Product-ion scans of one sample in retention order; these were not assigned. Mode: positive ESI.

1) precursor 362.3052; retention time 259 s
peaks = [(87.0278, 9), (92.0579, 17), (97.0617, 37), (194.1213, 7), (362.3008, 100)]

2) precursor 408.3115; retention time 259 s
peaks = [(67.0012, 2), (81.0176, 100), (89.0594, 3), (94.0250, 58), (95.0338, 9), (122.0557, 10), (123.0631, 5), (136.0716, 6), (137.0795, 8), (150.0874, 6), (151.0979, 4), (163.0921, 3), (164.1043, 27), (178.1183, 18), (179.1195, 1), (192.1349, 8), (193.1330, 2), (206.1498, 7), (220.1680, 3), (221.1736, 1), (248.1622, 10), (250.1760, 61), (266.1702, 10), (267.1697, 4), (326.2156, 9)]

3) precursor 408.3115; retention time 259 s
peaks = [(81.0177, 82), (94.0252, 24), (95.0307, 4), (108.0414, 4), (121.0986, 2), (122.0557, 3), (136.0714, 4), (137.0809, 2), (150.0880, 12), (151.0934, 3), (164.1046, 6), (178.1184, 13), (179.1245, 4), (192.1344, 14), (193.1436, 5), (206.1489, 11), (220.1675, 7), (221.1738, 35), (222.1799, 7), (248.1622, 12), (250.1767, 100), (251.1810, 3), (266.1722, 27), (267.1756, 4), (325.2093, 2), (326.2117, 6), (362.3022, 14), (406.2902, 6)]

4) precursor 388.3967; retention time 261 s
peaks = [(65.0376, 1), (91.0528, 51), (92.0561, 2), (137.0576, 1), (296.3300, 39), (297.3337, 3), (388.3927, 100)]

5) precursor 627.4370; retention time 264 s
peaks = [(133.0875, 1), (180.1346, 4), (284.2621, 2), (314.3416, 26), (325.1629, 3), (325.2118, 100), (326.0188, 2), (326.2150, 16), (434.3694, 1), (627.4351, 6)]

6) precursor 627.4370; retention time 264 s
peaks = [(223.0554, 2), (313.2315, 3), (314.3427, 19), (325.2113, 100), (325.2736, 3), (326.2137, 4), (371.0987, 6), (415.2537, 1), (546.3571, 3), (627.4352, 82)]

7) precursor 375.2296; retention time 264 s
peaks = [(71.0839, 11), (97.1015, 5), (248.2439, 3), (301.2876, 10), (375.2272, 100)]

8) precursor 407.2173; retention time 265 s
peaks = [(81.0163, 5), (94.0253, 37), (104.9925, 10), (122.0559, 9), (123.9399, 11), (133.1002, 8), (135.1135, 3), (136.0428, 4), (137.0793, 16), (164.1065, 2), (178.1198, 11), (220.1628, 11), (221.1740, 19), (250.1798, 63), (325.2110, 100), (325.3096, 5), (326.2139, 14), (326.6786, 4), (362.3007, 10), (379.2591, 8), (407.2180, 22)]

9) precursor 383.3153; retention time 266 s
peaks = [(70.0668, 4), (109.0635, 7), (135.1124, 5), (291.2668, 3), (325.2109, 11), (383.3142, 100)]

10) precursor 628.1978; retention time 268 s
peaks = [(67.0548, 2), (73.0470, 14), (74.0462, 2), (89.0574, 2), (147.0629, 3), (149.0407, 5), (150.0418, 2), (207.0286, 10), (223.0626, 39), (261.7621, 2), (266.9980, 23), (267.9991, 5), (272.1290, 2), (281.0497, 25), (282.0519, 2), (314.3392, 2), (326.9604, 2), (341.0183, 22), (342.0150, 5), (355.0693, 100), (356.0691, 12), (371.1013, 34), (372.1027, 3), (415.0384, 3), (429.0884, 14), (445.1191, 3), (446.1173, 2), (487.2839, 2)]

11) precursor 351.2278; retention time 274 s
peaks = [(89.0583, 8), (95.0859, 5), (104.9916, 20), (133.0841, 17), (151.0719, 6), (195.1193, 8), (207.1715, 8), (351.2253, 100)]

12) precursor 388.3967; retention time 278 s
peaks = [(65.0410, 1), (81.0712, 1), (91.0549, 47), (92.0594, 1), (240.0759, 1), (296.3323, 41), (297.3353, 3), (388.3950, 100)]

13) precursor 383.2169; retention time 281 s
peaks = [(81.0689, 2), (95.0823, 3), (104.9907, 17), (301.2087, 100), (302.0836, 1), (302.2115, 12), (383.2186, 6)]

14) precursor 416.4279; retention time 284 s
peaks = [(91.0558, 64), (176.1125, 1), (324.3656, 53), (325.3677, 2), (416.4266, 100)]

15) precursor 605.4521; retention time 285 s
peaks = [(94.9508, 3), (97.0655, 4), (298.3457, 3), (301.2120, 47), (307.2620, 8), (327.2276, 100), (327.8217, 3), (328.2303, 17), (365.2435, 8), (413.2159, 2), (463.2149, 5), (587.4139, 2), (587.4595, 2), (605.4510, 8)]

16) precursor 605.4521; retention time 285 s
peaks = [(62.9844, 5), (127.0591, 14), (301.2120, 26), (309.1060, 6), (327.2277, 96), (431.1831, 9), (517.2401, 2), (526.8962, 4), (605.4505, 100)]

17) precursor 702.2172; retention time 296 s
peaks = [(73.0451, 19), (85.1022, 1), (113.1302, 2), (148.0623, 1), (149.0437, 12), (207.0310, 3), (221.0847, 4), (223.0622, 21), (224.0637, 3), (266.9975, 13), (281.0494, 31), (282.0500, 4), (293.2820, 1), (297.0824, 12), (324.9782, 3), (341.0161, 33), (342.0185, 4), (355.0690, 100), (356.0712, 9), (371.1003, 41), (372.1029, 6), (401.9808, 2), (415.0395, 1), (429.0869, 49), (430.0882, 5), (445.1207, 11), (446.1181, 3), (512.3963, 2)]

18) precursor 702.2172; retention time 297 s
peaks = [(73.0457, 5), (87.0463, 3), (147.0653, 2), (149.0423, 6), (208.0291, 3), (221.0814, 3), (223.0621, 27), (224.0622, 4), (230.1339, 2), (266.9933, 2), (281.0510, 13), (282.0495, 4), (297.0811, 24), (298.2722, 1), (341.0146, 7), (355.0692, 37), (356.0677, 7), (371.1003, 100), (372.1028, 16), (415.0272, 1), (429.0880, 61), (430.0891, 10), (445.1198, 52), (446.1193, 8), (504.1135, 3), (519.1347, 7), (667.1726, 5), (702.2110, 6)]

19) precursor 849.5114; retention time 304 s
peaks = [(93.0687, 4), (119.0852, 4), (129.0538, 8), (155.0100, 4), (157.0990, 3), (171.1152, 3), (173.1306, 2), (183.1005, 2), (184.0701, 7), (211.0382, 3), (228.1830, 2), (229.1592, 9), (241.1629, 4), (293.2304, 7), (311.2357, 2), (367.2645, 3), (367.2921, 2), (369.2564, 2), (385.2730, 100), (385.3337, 3), (386.2764, 15), (387.2852, 5), (431.0823, 3), (520.8345, 5), (695.5008, 1), (831.4967, 9), (832.4898, 3), (849.5071, 33)]

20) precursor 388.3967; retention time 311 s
peaks = [(81.0322, 1), (91.0545, 53), (93.0693, 1), (97.0977, 1), (296.3320, 45), (297.3344, 7), (388.3944, 100)]

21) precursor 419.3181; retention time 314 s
peaks = [(71.0862, 43), (85.1008, 56), (149.0230, 100), (153.0539, 2), (165.0516, 5), (401.2662, 4)]

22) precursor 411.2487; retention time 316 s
peaks = [(74.0628, 3), (104.9935, 16), (109.1020, 4), (321.2969, 2), (329.2430, 100), (330.0542, 2), (330.2468, 10), (411.2431, 8)]

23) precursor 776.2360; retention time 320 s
peaks = [(73.0468, 13), (147.0670, 6), (149.0437, 3), (184.0735, 8), (207.0319, 12), (221.0832, 4), (223.0629, 28), (224.0642, 2), (266.9978, 11), (281.0516, 52), (282.0531, 2), (297.0820, 15), (341.0171, 38), (355.0693, 100), (356.0696, 16), (371.1012, 63), (372.1018, 8), (389.1103, 2), (415.0356, 8), (416.0406, 2), (429.0876, 52), (430.0857, 11), (445.1185, 20), (446.1192, 5), (503.1067, 22), (504.1075, 3), (520.1282, 2), (649.5009, 4)]

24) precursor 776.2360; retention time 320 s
peaks = [(73.0458, 5), (149.0438, 3), (167.0541, 3), (184.0741, 3), (221.0814, 3), (223.0611, 13), (224.0675, 2), (281.0515, 20), (297.0817, 20), (298.0832, 5), (341.0188, 4), (342.0143, 3), (355.0692, 42), (355.7848, 3), (356.0671, 7), (371.1008, 100), (372.1013, 13), (389.1125, 2), (429.0876, 33), (430.0948, 7), (445.1206, 45), (446.1253, 5), (503.1073, 35), (504.1057, 6), (519.1351, 7), (741.1943, 4), (742.1910, 2), (776.2346, 16)]

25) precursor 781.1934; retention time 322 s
peaks = [(73.0464, 9), (75.0441, 8), (149.0686, 6), (224.0609, 2), (283.0583, 6), (284.0474, 4), (300.0808, 11), (341.0155, 4), (344.0222, 1), (353.2575, 2), (357.0718, 8), (372.0995, 11), (373.0995, 10), (374.1028, 7), (375.0984, 7), (418.0284, 1), (431.1180, 2), (432.0841, 5), (433.0891, 4), (443.3021, 6), (505.1074, 2), (507.3682, 9), (781.1859, 100)]

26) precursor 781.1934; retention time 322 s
peaks = [(167.0520, 5), (208.0342, 4), (210.0386, 3), (223.0714, 16), (225.0679, 9), (282.0541, 3), (317.2208, 2), (343.0181, 2), (358.0618, 8), (374.1030, 19), (375.0945, 4), (376.0984, 6), (389.1104, 5), (431.0848, 8), (441.2967, 6), (442.2957, 4), (448.1310, 4), (507.0988, 4), (522.1340, 2), (639.4879, 3), (781.1888, 100)]

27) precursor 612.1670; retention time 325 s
peaks = [(81.0722, 3), (140.0681, 15), (163.0746, 4), (177.0864, 6), (207.0299, 3), (221.0802, 4), (221.1148, 3), (223.0617, 36), (224.0630, 2), (281.0494, 81), (282.0481, 5), (297.0075, 4), (297.0821, 97), (298.0830, 4), (299.0634, 4), (301.2594, 4), (315.2812, 5), (355.0675, 100), (356.0664, 14), (361.2672, 8), (371.1007, 9), (372.1031, 7), (373.0774, 5), (415.0341, 4), (425.4370, 3), (520.4379, 3), (521.4045, 3), (612.1610, 4)]

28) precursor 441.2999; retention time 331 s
peaks = [(89.0586, 10), (107.9681, 5), (133.0868, 5), (284.1758, 11), (341.3214, 3), (423.1769, 3), (424.3324, 3), (441.2993, 100)]

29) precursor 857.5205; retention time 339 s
peaks = [(86.0955, 6), (184.0715, 5), (283.0141, 6), (525.1252, 2), (553.3448, 4), (598.4961, 3), (606.3464, 3), (752.5244, 2), (775.5164, 2), (830.5162, 2), (839.6511, 5), (857.5139, 100)]

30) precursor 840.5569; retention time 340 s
peaks = [(184.0747, 54), (655.5509, 7), (658.5583, 4), (759.5142, 7), (840.5547, 100)]

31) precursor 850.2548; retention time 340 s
peaks = [(73.0465, 9), (86.0959, 4), (147.0654, 8), (184.0728, 20), (207.0288, 3), (221.0862, 6), (223.0644, 9), (224.0693, 2), (266.9984, 16), (281.0522, 38), (282.0535, 6), (297.0850, 14), (341.0157, 20), (355.0705, 100), (356.0687, 6), (371.1028, 39), (372.1032, 5), (415.0343, 2), (429.0914, 39), (430.0404, 2), (430.0890, 6), (445.1200, 23), (446.1230, 4), (503.1084, 11), (667.4677, 8), (791.4597, 18), (832.5762, 3), (850.2532, 4)]

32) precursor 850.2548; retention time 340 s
peaks = [(73.0472, 4), (86.0965, 2), (184.0739, 6), (221.0875, 4), (223.0643, 8), (281.0504, 20), (297.0822, 13), (305.1758, 2), (341.0195, 8), (355.0706, 100), (356.0694, 8), (371.1017, 71), (372.1019, 10), (429.0899, 22), (430.0912, 6), (445.1194, 32), (446.1219, 7), (503.1079, 20), (519.1385, 10), (520.1304, 2), (549.4689, 2), (555.4553, 3), (577.1281, 3), (667.4698, 3), (791.4711, 4), (815.2090, 7), (832.5685, 2), (850.2466, 35)]

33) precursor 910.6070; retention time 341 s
peaks = [(71.0742, 5), (109.1028, 5), (171.1167, 4), (184.0736, 90), (184.2157, 4), (205.1566, 3), (265.0054, 4), (281.0542, 5), (283.0185, 6), (317.0632, 3), (339.2876, 6), (369.2819, 4), (371.1055, 2), (542.3210, 3), (582.2928, 6), (650.4415, 3), (650.5258, 2), (651.5321, 31), (728.4356, 3), (852.5538, 100), (853.5558, 25)]

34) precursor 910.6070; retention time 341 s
peaks = [(95.0845, 5), (184.0754, 11), (259.1737, 2), (283.0157, 3), (355.0710, 2), (496.8073, 3), (506.0901, 4), (625.5355, 2), (650.5220, 4), (651.5331, 12), (654.1232, 2), (852.4846, 2), (852.5526, 100), (853.5555, 14), (876.1821, 1)]

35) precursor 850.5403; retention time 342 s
peaks = [(73.0459, 8), (86.0976, 5), (146.9807, 5), (149.0437, 5), (184.0743, 20), (221.0841, 7), (223.0633, 13), (224.0620, 4), (266.9966, 6), (281.0508, 20), (282.0498, 4), (297.0853, 7), (341.0185, 12), (355.0708, 86), (356.0710, 25), (371.1018, 51), (372.1032, 10), (429.0887, 39), (430.0905, 9), (445.1175, 19), (503.1059, 7), (577.1193, 4), (645.4828, 3), (667.4684, 35), (668.4694, 9), (791.4612, 43), (792.4646, 9), (850.5353, 100)]

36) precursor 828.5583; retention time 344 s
peaks = [(184.0734, 25), (828.5558, 100)]

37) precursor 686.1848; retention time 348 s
peaks = [(223.0589, 22), (265.0242, 16), (266.9978, 10), (281.0507, 18), (297.0808, 45), (309.2563, 7), (326.9609, 7), (337.2764, 18), (341.0138, 21), (355.0698, 100), (356.0641, 9), (357.0482, 16), (371.1009, 94), (371.9924, 12), (372.1088, 8), (429.0891, 30), (579.1060, 5), (686.1819, 13)]

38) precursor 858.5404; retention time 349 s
peaks = [(86.0936, 10), (104.1070, 3), (110.0163, 6), (140.9629, 6), (184.0694, 50), (185.0720, 4), (186.0766, 1), (207.9954, 100), (208.8137, 1), (283.0153, 17), (402.2309, 1), (496.3355, 3), (530.2762, 4), (577.5165, 1), (599.4994, 7), (647.4888, 1), (651.5349, 20), (652.5327, 12), (673.5148, 43), (674.5181, 10), (691.5245, 2), (710.6693, 4), (761.5560, 2), (771.4896, 7), (772.4890, 5), (777.5361, 3)]

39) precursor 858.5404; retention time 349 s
peaks = [(86.0953, 2), (120.9635, 4), (123.0431, 1), (184.0705, 11), (185.0731, 1), (186.0716, 1), (187.0711, 1), (207.9945, 16), (283.0155, 4), (553.3967, 1), (599.4993, 1), (651.5300, 2), (673.5119, 3), (771.4946, 2), (772.4897, 2), (858.5286, 100)]

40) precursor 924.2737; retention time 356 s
peaks = [(73.0480, 14), (137.0957, 6), (149.0458, 3), (221.0831, 17), (223.0648, 11), (267.0190, 1), (281.0524, 21), (293.2296, 3), (297.0757, 4), (341.0203, 16), (342.0209, 4), (355.0696, 100), (355.2729, 2), (356.0681, 8), (362.7620, 3), (369.1194, 3), (371.1013, 59), (372.1055, 15), (429.0898, 67), (430.0918, 13), (445.1217, 23), (446.1192, 7), (503.1065, 5), (519.1341, 3), (842.5687, 5)]

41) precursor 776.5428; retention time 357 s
peaks = [(135.1189, 11), (184.0732, 100), (255.1920, 4), (398.2478, 5), (432.0676, 3), (591.5387, 14), (593.4409, 7), (594.4457, 1), (603.5427, 5), (604.5430, 5), (717.4354, 3), (718.4525, 4), (744.5569, 2), (752.5169, 7)]

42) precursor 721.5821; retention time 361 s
peaks = [(125.0003, 7), (177.1124, 6), (184.0726, 100), (185.0752, 2), (580.4713, 1), (721.5860, 69)]

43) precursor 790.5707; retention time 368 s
peaks = [(67.0519, 9), (134.1027, 1), (184.0720, 100), (253.1840, 4), (363.2874, 3), (528.3019, 1), (605.5500, 17), (606.5521, 4), (606.5932, 3), (648.4901, 2), (649.5126, 35), (650.5105, 4), (732.4611, 2), (778.5248, 1), (790.5758, 38)]

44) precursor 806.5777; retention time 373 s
peaks = [(184.0737, 27), (806.5715, 100)]

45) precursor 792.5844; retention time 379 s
peaks = [(104.1052, 1), (124.9983, 2), (130.0562, 1), (166.0595, 2), (184.0737, 100), (185.0773, 1), (650.5209, 2), (651.5289, 20), (652.5361, 2), (733.4772, 2), (792.5899, 33)]

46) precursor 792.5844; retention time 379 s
peaks = [(60.0797, 1), (86.0969, 1), (124.9992, 1), (139.1099, 1), (184.0741, 37), (185.0706, 1), (308.2977, 1), (650.5220, 2), (651.5255, 27), (652.5314, 2), (652.7115, 1), (770.5647, 1), (780.5510, 1), (792.5887, 100)]

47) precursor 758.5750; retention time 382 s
peaks = [(86.0962, 1), (184.0734, 30), (185.0760, 1), (758.5729, 100)]

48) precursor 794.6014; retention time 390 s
peaks = [(92.0530, 2), (93.0663, 3), (137.1262, 2), (171.1114, 3), (184.0695, 21), (185.0708, 2), (651.5287, 9), (652.5374, 20), (653.5394, 100), (653.8232, 2), (654.2820, 2), (654.5471, 13), (749.5063, 3)]

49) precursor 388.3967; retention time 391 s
peaks = [(91.0543, 60), (92.0585, 4), (296.3321, 60), (297.3336, 4), (388.3962, 100)]

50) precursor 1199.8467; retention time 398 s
peaks = [(537.3940, 100), (538.3986, 11), (599.4937, 2), (685.4316, 14), (686.4373, 4), (828.5498, 1), (1199.8408, 38)]

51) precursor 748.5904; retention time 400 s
peaks = [(86.0964, 4), (104.1056, 2), (124.9989, 1), (133.0850, 2), (184.0744, 50), (185.0765, 3), (313.2730, 4), (451.3392, 1), (552.5020, 1), (605.5455, 1), (658.0946, 1), (663.4911, 1), (666.5103, 1), (739.4759, 1), (748.5912, 100)]

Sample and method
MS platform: 6560 Q-TOF LC/MS
Study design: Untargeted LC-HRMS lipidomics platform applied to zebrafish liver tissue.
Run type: pooled QC
Dataset: Lipidomics of zebrafish liver tissues
Tags: lipidomics
Accession: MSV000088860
